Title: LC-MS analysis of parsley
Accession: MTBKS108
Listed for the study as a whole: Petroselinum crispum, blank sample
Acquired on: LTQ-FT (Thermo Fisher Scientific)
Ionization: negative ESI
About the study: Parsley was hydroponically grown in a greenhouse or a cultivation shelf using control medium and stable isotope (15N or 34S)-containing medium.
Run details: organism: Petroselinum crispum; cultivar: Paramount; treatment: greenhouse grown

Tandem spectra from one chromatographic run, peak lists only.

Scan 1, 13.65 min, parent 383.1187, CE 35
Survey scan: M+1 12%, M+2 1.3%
182.935/26; 191.002/994; 192.195/244; 193.060/1000; 222.774/93; 272.930/63; 340.845/27

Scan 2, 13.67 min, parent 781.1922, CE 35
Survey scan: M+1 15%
273.969/75; 309.191/190; 437.356/300; 439.240/611; 481.010/154; 521.211/153; 548.905/146; 551.121/633; 558.353/515; 588.116/1000; 589.093/317; 636.202/167; 691.091/169; 709.273/127; 735.322/198

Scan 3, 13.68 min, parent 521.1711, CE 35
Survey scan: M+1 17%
179.043/1000; 262.037/158; 326.964/63; 329.088/283; 331.104/157; 359.286/44; 385.922/115; 436.938/34; 438.694/113; 477.403/87; 485.024/56; 503.031/328

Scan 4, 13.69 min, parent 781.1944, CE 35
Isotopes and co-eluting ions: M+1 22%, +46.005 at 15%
264.797/346; 367.134/503; 439.108/460; 498.041/649; 551.291/332; 558.472/489; 589.323/1000; 591.017/206; 601.055/319; 605.199/414; 635.206/856; 642.887/261; 745.197/396; 762.923/187

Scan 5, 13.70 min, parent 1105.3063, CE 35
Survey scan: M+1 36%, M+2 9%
605.011/372; 801.496/896; 976.012/310; 1086.045/1000

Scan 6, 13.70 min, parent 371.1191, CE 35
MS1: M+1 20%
112.956/519; 140.917/89; 157.090/166; 175.004/108; 181.099/117; 191.143/352; 207.029/359; 261.078/231; 321.187/1000; 327.028/107; 339.153/561; 353.171/804

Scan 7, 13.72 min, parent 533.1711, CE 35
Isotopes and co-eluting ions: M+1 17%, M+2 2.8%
191.031/1000

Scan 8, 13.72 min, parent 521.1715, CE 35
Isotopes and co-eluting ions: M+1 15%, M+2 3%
178.960/1000; 262.173/21; 297.088/26; 382.917/26

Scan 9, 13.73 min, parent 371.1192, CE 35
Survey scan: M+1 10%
112.919/334; 115.074/187; 129.130/80; 130.844/157; 141.186/720; 142.878/116; 156.974/219; 161.015/270; 162.918/681; 175.014/247; 179.091/167; 181.028/216; 191.246/168; 207.158/57; 209.157/241; 249.024/69; 261.134/139; 290.980/316; 321.199/801; 339.178/1000; 353.043/372

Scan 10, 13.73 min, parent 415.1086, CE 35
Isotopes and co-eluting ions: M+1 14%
313.286/384; 355.311/200; 371.172/153; 397.060/1000

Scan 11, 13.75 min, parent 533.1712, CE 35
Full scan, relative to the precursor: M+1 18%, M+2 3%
191.043/1000

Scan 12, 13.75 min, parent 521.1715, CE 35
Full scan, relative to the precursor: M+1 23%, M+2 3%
161.057/28; 179.067/1000

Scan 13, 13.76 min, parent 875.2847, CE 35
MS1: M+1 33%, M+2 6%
369.065/231; 620.868/535; 640.917/1000; 665.438/344; 784.765/299; 814.996/400; 832.506/360

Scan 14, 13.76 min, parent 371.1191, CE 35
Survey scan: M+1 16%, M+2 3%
111.143/87; 112.967/338; 129.071/31; 130.898/223; 138.992/69; 140.955/231; 160.966/94; 163.088/654; 164.973/69; 178.855/78; 181.137/144; 191.012/65; 207.005/66; 233.266/144; 258.867/35; 291.329/257; 321.169/372; 327.066/65; 339.189/1000; 353.305/253

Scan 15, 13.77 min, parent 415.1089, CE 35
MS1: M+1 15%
189.236/114; 214.036/41; 222.905/68; 238.264/171; 253.075/407; 337.195/78; 351.270/117; 371.133/592; 397.086/1000

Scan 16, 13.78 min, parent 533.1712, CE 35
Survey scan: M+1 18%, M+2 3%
190.985/1000

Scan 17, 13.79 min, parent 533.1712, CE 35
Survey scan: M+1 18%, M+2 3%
190.997/1000; 192.108/184

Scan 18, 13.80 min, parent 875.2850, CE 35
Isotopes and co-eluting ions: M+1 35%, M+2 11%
371.173/271; 485.232/43; 590.226/183; 626.663/53; 665.224/1000; 666.846/73; 671.111/47; 858.017/158

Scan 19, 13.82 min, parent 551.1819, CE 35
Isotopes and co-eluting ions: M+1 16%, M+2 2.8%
209.012/1000

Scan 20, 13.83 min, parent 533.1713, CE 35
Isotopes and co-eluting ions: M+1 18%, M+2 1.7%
191.012/1000; 192.035/439

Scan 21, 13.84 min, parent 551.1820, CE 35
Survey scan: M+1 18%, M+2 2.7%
209.095/1000

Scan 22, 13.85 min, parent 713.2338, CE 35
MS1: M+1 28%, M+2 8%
209.009/1000; 503.231/627

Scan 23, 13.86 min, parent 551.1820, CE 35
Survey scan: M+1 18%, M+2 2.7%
209.012/1000

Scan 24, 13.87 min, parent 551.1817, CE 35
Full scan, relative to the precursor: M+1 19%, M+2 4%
209.044/1000

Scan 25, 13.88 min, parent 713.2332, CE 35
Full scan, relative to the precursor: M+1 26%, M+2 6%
209.047/1000; 503.195/649

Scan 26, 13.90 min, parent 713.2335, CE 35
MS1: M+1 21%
209.023/1000; 503.272/550

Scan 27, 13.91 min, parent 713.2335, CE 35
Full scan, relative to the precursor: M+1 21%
208.982/1000; 503.179/514

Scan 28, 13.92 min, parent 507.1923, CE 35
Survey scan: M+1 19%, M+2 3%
158.997/69; 164.996/29; 209.141/1000; 259.148/89; 333.350/65; 340.384/58; 341.812/60; 356.998/24; 371.139/350; 434.879/23; 445.004/23; 456.164/27; 463.295/24

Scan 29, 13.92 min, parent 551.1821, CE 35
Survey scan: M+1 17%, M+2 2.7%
209.195/889; 210.162/1000; 338.127/26; 533.879/62

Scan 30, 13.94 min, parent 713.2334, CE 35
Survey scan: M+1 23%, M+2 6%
209.163/910; 210.115/546; 503.175/516; 504.441/1000; 622.329/59; 670.496/285; 684.420/123

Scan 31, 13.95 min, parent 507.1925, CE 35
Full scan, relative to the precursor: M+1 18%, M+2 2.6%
209.088/1000; 286.233/47; 315.384/33; 345.918/36; 352.147/68; 489.127/80

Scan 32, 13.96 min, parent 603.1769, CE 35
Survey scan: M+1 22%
317.160/21; 321.063/27; 339.147/21; 361.210/26; 377.265/23; 379.115/24; 393.215/34; 411.141/104; 439.243/36; 471.245/411; 493.157/46; 511.130/40; 525.121/231; 543.193/1000; 571.266/70

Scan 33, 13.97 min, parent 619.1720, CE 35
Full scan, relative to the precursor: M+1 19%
317.153/27; 321.136/25; 393.232/32; 411.202/75; 429.204/1000; 453.329/50; 471.218/385; 507.136/21; 525.139/99; 543.161/600; 569.118/39; 575.310/48; 587.216/982; 601.227/273

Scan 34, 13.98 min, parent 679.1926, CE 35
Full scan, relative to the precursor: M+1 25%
540.391/1000

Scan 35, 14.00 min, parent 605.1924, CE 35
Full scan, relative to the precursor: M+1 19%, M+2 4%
214.966/32; 263.135/21; 265.144/205; 283.207/140; 317.112/86; 329.154/48; 377.070/21; 397.268/68; 415.259/158; 485.283/28; 511.277/25; 529.189/35; 544.213/39; 545.192/37; 573.241/1000; 587.392/38

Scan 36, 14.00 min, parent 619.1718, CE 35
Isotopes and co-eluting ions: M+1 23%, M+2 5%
317.217/26; 321.166/24; 393.110/24; 411.185/58; 429.166/983; 453.116/66; 471.229/356; 525.220/115; 543.211/628; 569.202/50; 575.303/54; 587.119/1000; 601.207/315

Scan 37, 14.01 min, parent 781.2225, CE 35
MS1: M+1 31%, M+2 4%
381.383/341; 393.133/580; 397.331/1000; 442.937/496; 546.895/220; 587.268/215; 602.941/262; 605.197/309; 721.490/569; 749.199/603; 751.118/624

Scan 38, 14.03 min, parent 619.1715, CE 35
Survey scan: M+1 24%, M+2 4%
317.124/34; 393.133/24; 411.174/62; 429.174/934; 453.211/68; 471.163/381; 525.154/79; 543.154/569; 569.251/47; 575.235/58; 587.186/1000; 601.186/305

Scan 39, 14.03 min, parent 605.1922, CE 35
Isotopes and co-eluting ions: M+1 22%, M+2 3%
265.041/173; 283.196/145; 317.025/80; 329.183/35; 359.122/21; 377.020/25; 397.288/79; 415.099/178; 472.244/25; 485.233/27; 511.412/27; 529.235/47; 544.219/54; 545.215/36; 573.214/1000; 587.146/51

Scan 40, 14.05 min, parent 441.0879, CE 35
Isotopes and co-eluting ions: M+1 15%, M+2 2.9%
175.017/340; 193.129/321; 220.970/27; 235.022/29; 264.289/36; 265.000/24; 379.110/923; 397.089/1000; 422.874/26
